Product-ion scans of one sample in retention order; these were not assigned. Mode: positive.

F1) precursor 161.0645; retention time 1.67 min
{"mz": [119.964, 126.041, 132.047, 134.068, 135.049, 137.037, 139.053, 141.943, 142.128, 146.044, 150.064, 161.064], "i": [3, 12, 7, 5, 7, 2, 7, 3, 2, 6, 4, 100]}

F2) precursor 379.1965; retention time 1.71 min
{"mz": [93.065, 137.060, 143.110, 147.077, 181.087, 181.121, 183.106, 185.081, 205.102, 209.070, 213.109, 215.074, 221.077, 222.078, 223.101, 230.113, 244.020, 291.144, 296.146, 327.080, 333.124, 350.128, 357.154, 360.000, 361.178, 377.150, 377.188, 379.195], "i": [3, 5, 3, 3, 3, 2, 5, 4, 3, 2, 2, 3, 10, 3, 2, 3, 2, 3, 3, 2, 2, 4, 2, 3, 3, 4, 8, 100]}

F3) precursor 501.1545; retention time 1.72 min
{"mz": [137.059, 154.028, 167.039, 167.069, 191.025, 206.076, 241.096, 241.142, 242.103, 252.147, 255.121, 257.137, 267.117, 281.099, 283.153, 297.125, 298.106, 303.160, 304.108, 318.130, 330.109, 339.139, 341.145, 373.066, 381.121, 439.081, 454.266, 501.157], "i": [26, 5, 6, 6, 8, 5, 7, 15, 6, 6, 12, 6, 6, 9, 14, 8, 7, 6, 6, 11, 5, 6, 6, 7, 6, 6, 5, 100]}

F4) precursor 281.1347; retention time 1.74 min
{"mz": [97.101, 123.054, 137.062, 151.076, 152.063, 153.043, 155.068, 163.095, 166.104, 167.140, 169.061, 176.985, 177.111, 179.022, 185.079, 192.040, 192.979, 193.100, 194.933, 223.082, 237.113, 245.122, 260.118, 263.091, 265.142, 268.071, 279.115, 281.134], "i": [9, 9, 18, 12, 13, 10, 15, 11, 10, 11, 11, 9, 9, 9, 9, 17, 9, 15, 9, 17, 11, 9, 10, 10, 25, 16, 18, 100]}

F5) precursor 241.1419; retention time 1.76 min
{"mz": [97.062, 109.062, 119.083, 121.097, 127.073, 135.086, 137.063, 149.100, 152.059, 158.994, 169.041, 173.011, 174.014, 187.082, 189.024, 192.040, 195.127, 199.095, 204.054, 209.140, 210.033, 211.060, 217.039, 218.043, 221.063, 222.125, 228.085, 241.141], "i": [9, 13, 8, 7, 12, 6, 12, 7, 7, 8, 7, 7, 7, 6, 6, 9, 7, 8, 9, 10, 8, 7, 6, 7, 7, 10, 7, 100]}

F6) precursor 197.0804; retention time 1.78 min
{"mz": [79.046, 93.068, 97.064, 107.045, 109.023, 109.077, 109.100, 112.017, 119.050, 125.057, 139.073, 150.056, 151.040, 152.041, 152.077, 153.082, 154.065, 155.075, 155.987, 163.117, 164.060, 176.070, 179.073, 179.104, 179.806, 181.086, 181.138, 197.083], "i": [4, 6, 4, 3, 4, 5, 4, 7, 4, 11, 13, 4, 100, 9, 3, 6, 3, 4, 5, 7, 5, 10, 26, 7, 4, 39, 3, 80]}

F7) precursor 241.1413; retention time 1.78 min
{"mz": [81.035, 99.045, 107.080, 123.078, 124.113, 127.041, 127.067, 129.085, 141.093, 143.110, 152.070, 163.079, 173.122, 177.002, 179.105, 181.050, 195.099, 195.161, 197.073, 197.128, 205.111, 208.063, 211.060, 216.973, 218.101, 223.086, 223.155, 241.140], "i": [9, 18, 10, 16, 8, 7, 10, 8, 9, 8, 8, 10, 7, 12, 10, 8, 8, 13, 12, 10, 7, 8, 11, 8, 11, 8, 8, 100]}

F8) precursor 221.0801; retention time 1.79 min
{"mz": [85.066, 97.062, 127.113, 138.005, 138.096, 140.058, 147.084, 149.065, 151.025, 157.113, 160.072, 161.088, 163.111, 165.053, 165.093, 174.007, 178.101, 184.006, 185.095, 186.068, 187.145, 191.066, 192.066, 203.068, 203.086, 211.054, 217.071, 221.077], "i": [5, 6, 5, 4, 4, 6, 5, 6, 4, 5, 4, 4, 6, 5, 4, 6, 4, 3, 7, 7, 5, 4, 4, 5, 4, 6, 6, 100]}

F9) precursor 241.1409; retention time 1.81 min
{"mz": [91.054, 99.046, 101.059, 109.099, 112.112, 119.087, 121.096, 135.083, 137.099, 161.092, 169.049, 173.947, 183.034, 183.101, 187.081, 196.055, 197.136, 199.032, 204.983, 205.083, 207.043, 210.056, 211.078, 223.077, 224.092, 225.115, 230.083, 241.140], "i": [9, 8, 9, 7, 5, 7, 9, 6, 6, 10, 8, 6, 6, 6, 7, 10, 7, 9, 5, 6, 6, 5, 7, 5, 5, 7, 8, 100]}

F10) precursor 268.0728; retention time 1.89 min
{"mz": [99.042, 109.102, 122.083, 125.096, 130.075, 131.968, 133.088, 139.038, 140.069, 159.091, 161.082, 165.113, 177.052, 179.106, 181.044, 181.088, 187.116, 207.090, 207.140, 209.114, 210.109, 235.026, 249.082, 249.115, 251.134, 253.179, 255.007, 265.275], "i": [35, 43, 39, 51, 41, 88, 37, 47, 35, 51, 35, 74, 39, 43, 35, 45, 33, 47, 41, 57, 39, 43, 100, 82, 41, 59, 47, 35]}

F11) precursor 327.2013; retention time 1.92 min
{"mz": [81.066, 89.058, 107.047, 113.074, 118.065, 128.059, 133.084, 155.107, 163.105, 167.076, 173.056, 175.033, 177.119, 187.074, 197.078, 201.010, 209.022, 210.147, 221.136, 225.092, 249.081, 290.102, 293.173, 293.207, 307.155, 309.169, 325.133, 327.203], "i": [10, 32, 10, 8, 11, 8, 32, 12, 9, 8, 9, 9, 15, 9, 9, 10, 10, 12, 8, 10, 15, 10, 9, 9, 8, 10, 20, 100]}

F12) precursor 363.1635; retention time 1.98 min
{"mz": [126.063, 137.057, 141.045, 152.041, 163.032, 164.111, 167.071, 181.196, 199.112, 205.083, 209.117, 211.103, 212.088, 214.054, 221.075, 223.126, 268.077, 269.140, 280.038, 287.102, 305.157, 320.072, 333.155, 345.042, 347.190, 360.849, 361.145, 363.162], "i": [5, 2, 2, 2, 2, 2, 7, 2, 2, 3, 3, 4, 3, 3, 3, 3, 2, 2, 3, 2, 7, 2, 3, 3, 2, 3, 2, 100]}

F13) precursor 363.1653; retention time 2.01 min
{"mz": [87.042, 95.084, 115.037, 127.075, 163.097, 164.069, 169.065, 172.064, 176.075, 177.066, 210.077, 216.061, 220.098, 224.100, 231.054, 231.081, 244.073, 249.085, 249.115, 267.107, 279.170, 305.159, 307.118, 323.172, 345.117, 347.171, 361.142, 363.162], "i": [3, 2, 2, 2, 2, 2, 2, 2, 2, 2, 2, 2, 3, 2, 2, 2, 2, 2, 2, 3, 2, 11, 3, 2, 2, 3, 2, 100]}

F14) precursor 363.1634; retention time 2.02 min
{"mz": [123.080, 137.023, 141.074, 159.098, 167.069, 169.078, 175.089, 179.038, 179.067, 183.078, 201.109, 221.077, 235.077, 235.097, 239.063, 248.100, 259.115, 279.098, 288.085, 289.095, 299.094, 303.136, 305.158, 306.158, 307.168, 347.167, 361.167, 363.162], "i": [2, 2, 2, 1, 2, 2, 1, 2, 3, 2, 2, 2, 1, 2, 2, 3, 2, 2, 2, 2, 2, 1, 5, 3, 3, 2, 2, 100]}

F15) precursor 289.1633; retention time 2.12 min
{"mz": [113.051, 123.044, 133.085, 133.105, 139.040, 151.038, 155.031, 172.132, 195.106, 197.125, 205.124, 207.065, 207.141, 209.119, 212.101, 215.056, 216.067, 222.109, 235.133, 236.140, 237.170, 253.107, 255.132, 255.153, 269.138, 271.114, 274.082, 289.164], "i": [9, 14, 8, 9, 15, 12, 7, 9, 7, 8, 10, 10, 9, 11, 9, 9, 7, 11, 12, 9, 9, 10, 7, 7, 7, 7, 8, 100]}

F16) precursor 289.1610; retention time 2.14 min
{"mz": [87.045, 99.043, 105.078, 119.082, 121.096, 123.045, 141.091, 149.093, 151.042, 157.093, 164.045, 171.068, 177.094, 183.089, 210.118, 215.059, 225.043, 226.098, 227.189, 235.134, 236.140, 243.022, 255.119, 259.071, 267.727, 272.123, 273.141, 289.161], "i": [10, 9, 12, 7, 8, 9, 8, 7, 8, 7, 7, 7, 7, 10, 8, 8, 7, 7, 7, 8, 7, 9, 8, 7, 7, 12, 7, 100]}

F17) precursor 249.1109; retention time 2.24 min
{"mz": [108.037, 115.053, 120.078, 124.083, 129.067, 130.070, 143.086, 159.080, 160.040, 161.033, 164.054, 166.046, 170.075, 171.092, 173.104, 177.129, 185.108, 192.076, 197.127, 200.083, 206.133, 219.094, 232.110, 233.126, 234.075, 239.070, 247.095, 249.115], "i": [15, 20, 11, 9, 14, 12, 13, 10, 16, 12, 12, 12, 13, 9, 11, 9, 10, 14, 10, 13, 10, 14, 9, 18, 12, 11, 9, 100]}

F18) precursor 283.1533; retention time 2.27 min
{"mz": [89.061, 109.063, 117.063, 123.083, 127.075, 137.100, 138.034, 149.096, 153.109, 158.995, 161.112, 165.088, 175.085, 176.154, 178.124, 187.059, 193.068, 207.097, 208.107, 223.133, 225.111, 247.135, 251.084, 263.119, 265.139, 266.133, 281.138, 283.151], "i": [2, 2, 2, 3, 2, 2, 2, 2, 2, 3, 2, 3, 2, 2, 2, 2, 5, 3, 2, 3, 2, 4, 6, 2, 17, 4, 7, 100]}

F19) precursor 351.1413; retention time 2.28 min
{"mz": [113.057, 124.040, 127.110, 136.065, 149.009, 155.067, 157.080, 177.079, 181.052, 183.079, 190.081, 195.099, 197.027, 198.050, 208.089, 215.076, 237.030, 271.103, 277.100, 290.098, 292.146, 293.128, 302.100, 307.087, 313.204, 332.175, 349.177, 351.141], "i": [3, 4, 4, 4, 3, 5, 3, 3, 3, 5, 4, 3, 3, 3, 3, 5, 4, 3, 4, 3, 4, 4, 3, 3, 5, 3, 9, 100]}

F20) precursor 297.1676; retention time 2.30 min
{"mz": [103.040, 109.060, 125.060, 133.068, 145.065, 149.059, 153.089, 164.077, 173.098, 179.080, 181.058, 204.068, 210.112, 217.053, 221.118, 235.157, 245.119, 250.083, 261.197, 268.911, 277.131, 279.127, 279.161, 282.174, 295.111, 295.150, 295.185, 297.167], "i": [4, 4, 6, 4, 4, 5, 6, 5, 4, 7, 5, 5, 4, 4, 5, 5, 11, 4, 5, 5, 5, 6, 6, 8, 8, 10, 8, 100]}

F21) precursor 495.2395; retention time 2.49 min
{"mz": [137.063, 179.072, 183.034, 187.114, 219.099, 237.091, 237.114, 239.086, 248.082, 249.103, 251.123, 253.087, 253.123, 265.108, 265.136, 267.157, 277.111, 278.126, 281.132, 295.132, 296.139, 313.138, 372.663, 374.133, 437.234, 438.242, 493.231, 495.241], "i": [3, 3, 3, 2, 3, 3, 4, 3, 2, 4, 6, 3, 3, 9, 4, 8, 3, 3, 5, 9, 3, 6, 2, 2, 15, 4, 3, 100]}

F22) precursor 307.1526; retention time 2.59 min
{"mz": [89.061, 99.083, 125.095, 131.092, 136.074, 143.093, 147.080, 165.088, 167.103, 171.113, 175.024, 187.112, 189.081, 200.124, 201.132, 219.115, 226.247, 229.092, 231.063, 233.166, 233.189, 249.115, 251.181, 263.132, 288.127, 289.136, 305.132, 307.154], "i": [3, 5, 2, 3, 4, 3, 3, 3, 3, 3, 3, 5, 3, 3, 3, 3, 3, 3, 2, 2, 3, 4, 3, 3, 3, 8, 12, 100]}

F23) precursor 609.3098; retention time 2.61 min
{"mz": [133.088, 167.073, 209.110, 220.036, 279.146, 283.144, 307.149, 308.155, 309.134, 309.174, 311.147, 323.145, 335.143, 347.148, 349.164, 350.144, 351.175, 353.173, 355.129, 363.146, 367.178, 367.202, 369.193, 369.231, 381.199, 395.150, 606.262, 609.308], "i": [2, 2, 1, 1, 1, 1, 7, 1, 1, 2, 1, 6, 1, 3, 1, 1, 4, 2, 2, 1, 1, 2, 2, 1, 1, 1, 1, 100]}

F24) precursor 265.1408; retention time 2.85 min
{"mz": [99.043, 125.058, 145.065, 147.080, 149.098, 155.052, 156.057, 157.059, 173.061, 174.059, 175.072, 188.075, 189.120, 190.062, 191.109, 196.088, 197.117, 203.074, 205.085, 206.093, 207.102, 209.118, 217.086, 223.099, 235.103, 247.097, 249.148, 265.142], "i": [2, 3, 7, 2, 2, 2, 5, 2, 19, 3, 2, 2, 2, 18, 5, 2, 2, 3, 20, 4, 2, 12, 15, 4, 2, 2, 4, 100]}

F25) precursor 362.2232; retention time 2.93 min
{"mz": [80.055, 89.059, 90.062, 102.067, 107.069, 111.075, 117.092, 124.080, 124.115, 131.073, 133.085, 139.045, 142.073, 146.098, 155.101, 163.108, 164.111, 177.112, 199.131, 221.137, 223.098, 243.148, 267.115, 271.096, 309.203, 343.177, 360.247, 362.224], "i": [49, 57, 10, 25, 6, 5, 6, 16, 6, 9, 100, 5, 5, 12, 19, 6, 5, 53, 12, 13, 6, 6, 6, 6, 6, 7, 5, 10]}

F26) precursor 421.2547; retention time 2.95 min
{"mz": [89.058, 133.086, 137.057, 145.062, 167.068, 168.073, 173.061, 177.113, 181.048, 190.063, 197.043, 203.069, 205.089, 206.089, 208.068, 217.088, 219.087, 223.095, 226.082, 235.099, 239.144, 247.095, 265.107, 315.087, 330.114, 353.102, 383.147, 401.161], "i": [67, 70, 18, 23, 35, 19, 61, 36, 28, 25, 14, 27, 100, 27, 19, 62, 15, 16, 30, 47, 15, 27, 41, 13, 24, 15, 18, 24]}

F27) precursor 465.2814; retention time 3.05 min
{"mz": [89.059, 101.057, 131.067, 133.087, 139.090, 141.092, 153.061, 171.111, 177.113, 183.100, 192.116, 195.129, 207.111, 211.075, 214.133, 223.058, 233.137, 236.145, 267.088, 267.160, 281.125, 281.176, 283.171, 292.091, 327.206, 449.228, 462.748, 463.201], "i": [83, 16, 14, 100, 16, 17, 13, 17, 65, 16, 14, 16, 12, 17, 14, 12, 12, 16, 11, 12, 18, 12, 16, 11, 20, 13, 25, 43]}

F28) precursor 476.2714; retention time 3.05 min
{"mz": [87.043, 89.058, 101.058, 133.084, 145.088, 177.116, 194.103, 209.119, 213.101, 221.138, 235.091, 251.141, 255.039, 259.135, 261.105, 261.142, 279.138, 287.110, 295.168, 297.144, 339.161, 349.184, 371.224, 394.213, 416.229, 437.224, 474.239, 476.275], "i": [21, 100, 14, 65, 15, 46, 19, 15, 19, 18, 23, 15, 14, 17, 18, 12, 12, 12, 17, 21, 13, 22, 15, 19, 14, 22, 20, 31]}

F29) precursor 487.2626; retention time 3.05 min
{"mz": [123.046, 131.085, 133.087, 151.077, 167.077, 181.047, 181.088, 187.112, 207.053, 217.106, 227.061, 257.081, 275.148, 283.176, 289.136, 313.172, 330.684, 400.152, 405.221, 415.227, 429.250, 476.271, 484.200, 484.254, 484.755, 485.263, 485.755, 487.261], "i": [4, 4, 12, 4, 3, 4, 5, 4, 4, 4, 4, 4, 6, 4, 6, 7, 4, 4, 6, 4, 6, 11, 4, 27, 24, 8, 5, 100]}

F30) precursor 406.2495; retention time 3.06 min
{"mz": [80.056, 81.065, 87.047, 89.059, 102.067, 124.079, 133.085, 146.093, 153.051, 155.102, 167.070, 175.075, 177.111, 181.051, 195.100, 199.129, 203.068, 205.081, 221.138, 225.140, 227.127, 273.166, 279.142, 327.198, 389.192, 391.181, 404.176, 404.206], "i": [22, 17, 17, 70, 34, 17, 100, 13, 17, 63, 24, 14, 83, 29, 17, 18, 38, 21, 30, 14, 15, 14, 16, 14, 20, 22, 14, 17]}

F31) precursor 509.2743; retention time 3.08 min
{"mz": [87.045, 133.085, 149.060, 155.072, 181.051, 231.135, 249.154, 256.022, 259.100, 267.085, 269.151, 283.083, 323.192, 343.109, 367.140, 437.225, 449.234, 473.266, 489.241, 494.272, 498.284, 498.784, 506.267, 506.763, 507.263, 507.306, 507.772, 509.275], "i": [4, 5, 3, 3, 23, 2, 3, 2, 3, 4, 3, 2, 3, 3, 3, 3, 3, 3, 3, 3, 3, 9, 19, 9, 11, 5, 3, 100]}

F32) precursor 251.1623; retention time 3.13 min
{"mz": [99.075, 105.082, 107.086, 111.071, 123.081, 125.059, 135.000, 145.042, 150.091, 152.050, 154.070, 161.064, 162.064, 167.971, 175.115, 179.063, 187.140, 188.074, 189.123, 199.097, 209.076, 215.110, 233.150, 234.755, 242.119, 247.083, 249.150, 251.163], "i": [1, 1, 1, 1, 1, 1, 1, 1, 1, 2, 1, 1, 1, 1, 1, 2, 2, 1, 1, 1, 2, 1, 3, 2, 2, 2, 3, 100]}

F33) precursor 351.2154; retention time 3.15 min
{"mz": [97.063, 121.039, 143.088, 145.099, 147.121, 175.084, 195.098, 203.107, 204.090, 209.073, 233.130, 235.093, 271.141, 272.205, 283.136, 289.087, 289.142, 291.160, 293.137, 312.143, 317.173, 321.107, 331.191, 333.202, 336.219, 349.163, 349.200, 351.214], "i": [1, 1, 1, 2, 1, 1, 1, 1, 1, 1, 2, 4, 1, 1, 1, 2, 1, 1, 3, 1, 1, 1, 2, 7, 1, 9, 5, 100]}

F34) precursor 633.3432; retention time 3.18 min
{"mz": [89.058, 113.059, 133.085, 177.090, 199.067, 263.124, 281.177, 289.164, 305.133, 305.173, 309.199, 331.168, 335.182, 349.195, 351.177, 351.213, 365.196, 367.205, 391.170, 393.206, 622.328, 622.850, 623.335, 630.327, 630.827, 631.326, 631.363, 633.336], "i": [6, 4, 20, 5, 4, 4, 6, 4, 6, 5, 4, 5, 7, 5, 7, 11, 4, 5, 5, 5, 5, 19, 6, 40, 31, 12, 7, 100]}

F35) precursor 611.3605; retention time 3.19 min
{"mz": [89.059, 96.047, 99.041, 133.085, 137.061, 175.099, 184.073, 283.170, 297.151, 299.138, 315.153, 323.155, 327.187, 331.176, 335.187, 349.209, 367.115, 372.706, 375.197, 383.153, 419.226, 459.284, 481.164, 608.285, 608.320, 609.263, 609.320, 611.360], "i": [14, 4, 4, 26, 4, 5, 9, 4, 6, 6, 4, 4, 5, 5, 4, 4, 4, 5, 6, 4, 4, 4, 4, 5, 5, 14, 12, 100]}

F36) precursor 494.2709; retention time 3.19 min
{"mz": [89.059, 113.053, 133.087, 151.044, 161.095, 166.088, 167.110, 177.115, 188.105, 199.119, 232.135, 233.073, 235.179, 249.144, 254.145, 267.159, 273.087, 299.147, 319.158, 483.279, 483.784, 491.192, 491.259, 491.762, 492.233, 492.271, 492.321, 494.273], "i": [13, 3, 3, 3, 3, 3, 2, 6, 14, 2, 6, 2, 3, 3, 3, 4, 2, 3, 3, 9, 4, 3, 21, 13, 5, 9, 3, 100]}

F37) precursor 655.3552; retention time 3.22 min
{"mz": [89.060, 133.087, 177.108, 181.047, 183.065, 185.134, 213.053, 265.124, 295.150, 295.173, 309.164, 323.192, 325.165, 331.174, 335.190, 338.691, 351.212, 367.216, 383.210, 481.263, 526.286, 644.362, 644.869, 652.342, 652.852, 653.348, 653.844, 655.355], "i": [10, 13, 5, 5, 4, 4, 4, 4, 5, 5, 6, 6, 6, 4, 5, 5, 11, 5, 5, 6, 5, 16, 12, 37, 17, 10, 7, 100]}

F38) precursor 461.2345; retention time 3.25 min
{"mz": [89.057, 125.092, 145.064, 145.098, 175.150, 177.111, 186.052, 189.045, 189.091, 197.120, 207.069, 209.151, 233.122, 237.114, 237.148, 239.051, 257.123, 293.121, 324.197, 366.190, 382.167, 399.242, 400.242, 441.212, 443.289, 453.250, 459.228, 461.236], "i": [2, 2, 1, 2, 2, 3, 2, 2, 2, 2, 1, 2, 2, 3, 2, 2, 2, 3, 2, 2, 2, 2, 2, 2, 2, 2, 5, 100]}

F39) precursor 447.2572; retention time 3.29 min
{"mz": [89.062, 123.045, 133.090, 147.043, 151.033, 181.049, 203.128, 209.117, 211.084, 225.114, 227.131, 243.122, 247.134, 248.136, 249.149, 275.125, 287.128, 293.143, 303.085, 305.139, 375.203, 409.169, 427.195, 429.208, 430.217, 445.188, 445.240, 447.257], "i": [3, 3, 2, 2, 2, 2, 2, 2, 2, 5, 3, 5, 3, 3, 3, 4, 4, 5, 5, 3, 2, 2, 2, 14, 3, 5, 9, 100]}

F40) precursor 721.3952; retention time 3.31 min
{"mz": [89.059, 123.041, 133.084, 151.038, 175.039, 177.115, 181.051, 213.077, 251.085, 251.117, 283.176, 285.103, 299.103, 343.162, 351.215, 365.194, 381.226, 393.224, 481.259, 523.247, 525.288, 710.395, 710.896, 711.397, 718.383, 718.893, 719.408, 721.389], "i": [8, 7, 6, 5, 4, 9, 12, 5, 7, 4, 8, 4, 4, 4, 5, 6, 6, 5, 4, 6, 6, 7, 4, 5, 10, 20, 5, 100]}

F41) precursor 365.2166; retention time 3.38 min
{"mz": [99.046, 119.086, 123.040, 125.095, 133.087, 167.028, 187.108, 189.109, 197.119, 198.118, 209.123, 215.129, 216.132, 217.129, 219.096, 235.145, 249.112, 259.154, 303.158, 303.185, 305.139, 307.149, 323.127, 329.172, 347.207, 348.202, 349.201, 363.179], "i": [5, 3, 3, 3, 3, 2, 3, 5, 12, 3, 3, 100, 13, 2, 2, 3, 10, 8, 3, 5, 3, 3, 2, 3, 34, 6, 6, 15]}

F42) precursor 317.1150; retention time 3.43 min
{"mz": [98.971, 99.046, 107.048, 108.053, 130.124, 133.064, 134.069, 149.058, 159.004, 177.087, 183.001, 185.041, 186.043, 189.132, 194.043, 201.006, 237.036, 249.028, 249.075, 260.102, 263.095, 267.038, 281.183, 291.038, 292.040, 300.211, 315.117, 317.118], "i": [7, 6, 100, 11, 9, 40, 6, 7, 5, 9, 6, 24, 8, 7, 7, 14, 8, 21, 5, 18, 5, 8, 6, 16, 5, 6, 5, 66]}

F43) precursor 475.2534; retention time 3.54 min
{"mz": [89.058, 111.075, 123.042, 124.080, 125.096, 133.085, 144.074, 166.091, 177.114, 197.133, 210.120, 215.127, 221.141, 232.132, 265.085, 270.150, 271.121, 349.153, 421.262, 437.301, 441.305, 456.275, 459.234, 459.276, 460.218, 472.259, 473.250, 475.251], "i": [1, 1, 1, 2, 1, 2, 1, 2, 1, 1, 1, 1, 1, 1, 1, 1, 1, 1, 1, 1, 1, 1, 1, 1, 1, 1, 2, 100]}

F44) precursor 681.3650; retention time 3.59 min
{"mz": [209.076, 247.128, 254.123, 335.176, 342.176, 351.179, 351.212, 352.222, 367.209, 381.198, 391.186, 400.132, 441.236, 450.181, 466.220, 498.266, 548.173, 631.313, 646.405, 663.311, 677.342, 677.444, 678.390, 678.649, 678.817, 679.356, 679.435, 681.367], "i": [2, 1, 1, 2, 1, 2, 10, 2, 2, 1, 1, 1, 1, 1, 1, 1, 1, 1, 1, 1, 1, 1, 2, 1, 2, 6, 2, 100]}

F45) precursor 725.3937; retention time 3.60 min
{"mz": [151.035, 173.130, 215.136, 245.139, 259.154, 260.092, 286.098, 313.149, 315.157, 317.223, 334.176, 351.204, 381.191, 395.169, 395.201, 406.249, 409.181, 481.135, 499.207, 538.298, 561.697, 571.322, 651.379, 717.756, 722.362, 723.333, 723.379, 725.394], "i": [1, 1, 2, 1, 2, 1, 2, 1, 1, 1, 1, 3, 1, 1, 1, 1, 1, 1, 1, 1, 1, 2, 1, 1, 1, 1, 3, 100]}

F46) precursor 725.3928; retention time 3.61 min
{"mz": [149.054, 181.050, 184.076, 209.075, 254.137, 257.082, 279.155, 309.197, 310.206, 327.151, 335.217, 363.215, 381.189, 383.175, 391.212, 395.200, 397.184, 409.249, 423.237, 437.209, 450.253, 465.238, 515.200, 537.288, 543.276, 722.293, 723.378, 725.394], "i": [1, 1, 1, 1, 1, 1, 1, 1, 1, 1, 1, 1, 1, 1, 1, 1, 1, 1, 1, 1, 1, 1, 1, 2, 2, 1, 4, 100]}

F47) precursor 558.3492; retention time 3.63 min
{"mz": [89.061, 121.100, 125.094, 127.073, 137.062, 147.120, 195.103, 197.116, 215.128, 216.133, 221.136, 253.178, 259.149, 303.179, 304.177, 321.173, 333.162, 335.188, 347.213, 397.213, 441.203, 523.317, 524.317, 541.323, 542.330, 555.292, 556.288, 558.350], "i": [6, 6, 7, 6, 6, 7, 5, 7, 100, 15, 6, 5, 8, 10, 6, 5, 5, 10, 10, 5, 5, 31, 11, 32, 7, 7, 6, 62]}

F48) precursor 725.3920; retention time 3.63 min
{"mz": [121.023, 143.107, 215.130, 216.132, 246.100, 249.066, 259.155, 273.114, 279.085, 315.103, 339.139, 351.214, 363.171, 365.217, 366.152, 371.196, 407.203, 415.208, 443.154, 537.284, 538.273, 620.265, 710.323, 722.332, 723.350, 723.401, 723.459, 725.391], "i": [1, 1, 2, 2, 1, 1, 1, 1, 1, 1, 2, 2, 2, 1, 1, 1, 1, 1, 2, 3, 1, 1, 1, 2, 3, 2, 2, 100]}

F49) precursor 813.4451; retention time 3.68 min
{"mz": [137.060, 169.114, 215.127, 225.082, 239.056, 245.071, 307.098, 369.195, 381.211, 397.175, 409.236, 411.197, 419.241, 425.214, 427.191, 459.174, 486.152, 487.178, 505.264, 625.314, 752.619, 774.479, 809.431, 809.491, 810.433, 810.533, 811.443, 813.446], "i": [1, 1, 2, 1, 1, 1, 1, 1, 1, 1, 1, 1, 1, 1, 1, 1, 1, 1, 1, 1, 1, 1, 1, 2, 1, 1, 2, 100]}

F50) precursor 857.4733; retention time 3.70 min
{"mz": [166.094, 211.126, 216.125, 216.137, 226.121, 297.098, 341.162, 360.668, 413.228, 423.127, 427.094, 428.198, 429.183, 441.212, 449.179, 449.266, 451.167, 463.238, 465.248, 469.258, 627.230, 836.489, 853.514, 854.439, 854.478, 854.538, 855.455, 857.473], "i": [1, 2, 1, 1, 1, 1, 1, 1, 1, 1, 1, 1, 1, 1, 1, 1, 1, 2, 1, 1, 1, 1, 2, 1, 2, 1, 3, 100]}

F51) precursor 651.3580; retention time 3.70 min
{"mz": [87.044, 184.074, 195.106, 229.111, 268.140, 289.181, 323.148, 333.170, 336.217, 405.198, 419.200, 421.171, 422.165, 423.186, 425.232, 427.198, 433.221, 472.261, 551.324, 593.284, 612.255, 632.328, 634.344, 648.338, 648.384, 649.328, 649.356, 651.356], "i": [2, 3, 1, 1, 2, 1, 2, 1, 1, 1, 1, 1, 1, 2, 1, 2, 2, 1, 1, 1, 1, 1, 1, 2, 2, 4, 5, 100]}
